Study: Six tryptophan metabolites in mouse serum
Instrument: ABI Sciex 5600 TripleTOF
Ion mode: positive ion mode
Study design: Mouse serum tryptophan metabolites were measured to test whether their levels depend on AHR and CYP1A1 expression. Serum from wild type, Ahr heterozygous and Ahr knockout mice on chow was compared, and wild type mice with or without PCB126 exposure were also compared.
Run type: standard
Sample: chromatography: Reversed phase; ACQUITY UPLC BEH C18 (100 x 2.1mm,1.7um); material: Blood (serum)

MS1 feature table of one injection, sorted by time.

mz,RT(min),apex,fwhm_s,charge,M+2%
192.135,2.81,4.9e1,36,-,-
228.086,2.81,4.0e1,75,-,-
88.075,2.81,3.3e1,62,-,-
163.078,2.85,2.6e2,10,-,-
178.122,2.85,2.3e2,10,-,-
393.298,2.85,1.4e2,28,-,-
253.837,2.85,1.3e2,18,-,-
177.054,2.85,6.5e1,23,-,-
284.834,2.85,6.3e1,21,-,-
61.007,2.85,5.3e1,39,-,-
212.052,2.85,4.9e1,16,-,-
276.118,2.89,1.9e2,13,-,-
80.050,2.89,2.5e1,28,-,-
122.095,2.94,1.5e2,16,-,-
386.153,2.94,6.2e1,21,-,-
400.168,2.94,4.7e1,23,-,-
262.856,2.98,7.3e1,18,-,-
215.125,2.98,4.0e1,36,-,-
134.079,2.98,3.2e1,18,-,-
89.507,2.98,3.1e1,28,-,-
113.963,3.02,3.8e2,249,-,-
144.065,3.02,3.0e1,13,-,-
76.486,3.02,2.2e1,21,-,-
269.074,3.07,5.6e1,23,-,-
301.076,3.07,4.9e1,31,-,-
281.052,3.07,4.4e1,26,-,-
53.939,3.07,4.2e1,31,-,-
210.937,3.11,9.7e1,23,-,-
285.880,3.11,7.4e1,21,-,-
63.998,3.11,5.4e1,26,-,-
313.908,3.11,4.5e1,23,-,-
123.965,3.11,4.2e1,23,-,-
206.948,3.11,4.1e1,18,-,-
177.089,3.11,3.8e1,31,-,-
174.953,3.15,4.8e1,31,-,-
116.070,3.20,8.3e1,106,-,-
223.909,3.20,4.5e1,26,-,-
87.924,3.20,4.5e1,101,-,-
226.909,3.20,4.3e1,26,-,-
91.053,3.20,3.9e1,52,-,-
275.162,3.20,3.8e1,23,-,-
313.142,3.24,2.0e2,13,-,-
361.235,3.24,8.7e1,28,-,-
351.098,3.24,4.6e1,21,-,-
275.888,3.33,1.6e2,34,-,-
371.313,3.33,8.0e1,47,-,-
564.194,3.33,7.4e1,18,-,-
348.885,3.33,6.9e1,57,-,-
185.924,3.33,5.5e1,80,-,-
285.277,3.33,4.8e1,21,-,-
130.051,3.33,3.7e1,57,-,-
80.947,3.33,3.3e1,21,-,-
111.043,3.33,2.9e1,18,-,-
279.092,3.37,1.8e2,31,-,-
77.998,3.37,8.4e1,34,-,-
213.922,3.37,8.0e1,21,-,-
109.943,3.37,7.6e1,13,-,-
136.074,3.37,7.4e1,21,-,-
331.812,3.37,6.6e1,23,-,-
100.956,3.37,6.4e1,49,-,-
90.489,3.37,3.4e1,39,-,-
255.058,3.41,6.0e2,16,-,-
384.310,3.41,2.6e2,145,1,-
293.856,3.41,1.6e2,26,-,-
295.850,3.41,1.1e2,18,-,-
445.116,3.41,1.0e2,21,-,-
140.990,3.41,1.0e2,26,-,-
241.252,3.41,9.2e1,18,-,-
131.967,3.41,8.9e1,80,-,-
271.035,3.41,8.7e1,16,-,-
67.997,3.41,8.6e1,10,-,-
210.920,3.41,5.4e1,26,-,-
216.921,3.41,4.6e1,44,-,-
343.836,3.41,4.5e1,31,-,-
181.927,3.41,4.2e1,26,-,-
145.132,3.41,3.3e1,98,-,-
217.104,3.46,8.9e2,13,-,-
55.006,3.46,1.7e2,23,-,-
336.134,3.46,1.6e2,8,-,-
240.180,3.46,1.6e2,16,-,-
414.266,3.46,1.5e2,21,-,-
195.121,3.46,1.4e2,21,-,-
261.121,3.46,5.2e1,18,-,-
125.964,3.46,3.5e1,73,-,-
358.200,3.50,2.1e2,49,-,-
160.964,3.50,1.8e2,18,-,-
239.089,3.50,1.2e2,70,-,-
126.960,3.50,1.1e2,62,-,-
304.891,3.50,1.0e2,31,-,-
69.012,3.50,7.0e1,23,-,-
128.106,3.50,6.3e1,16,-,-
90.507,3.50,6.2e1,23,-,-
257.247,3.50,5.2e1,23,-,-
193.920,3.54,7.6e1,34,-,-
204.099,3.54,5.7e1,26,-,-
392.283,3.58,8.9e1,31,-,-
178.122,3.58,4.5e1,26,-,-
372.101,3.58,3.2e1,18,-,-
277.125,3.58,3.1e1,10,-,-
372.140,3.63,4.2e1,16,-,-
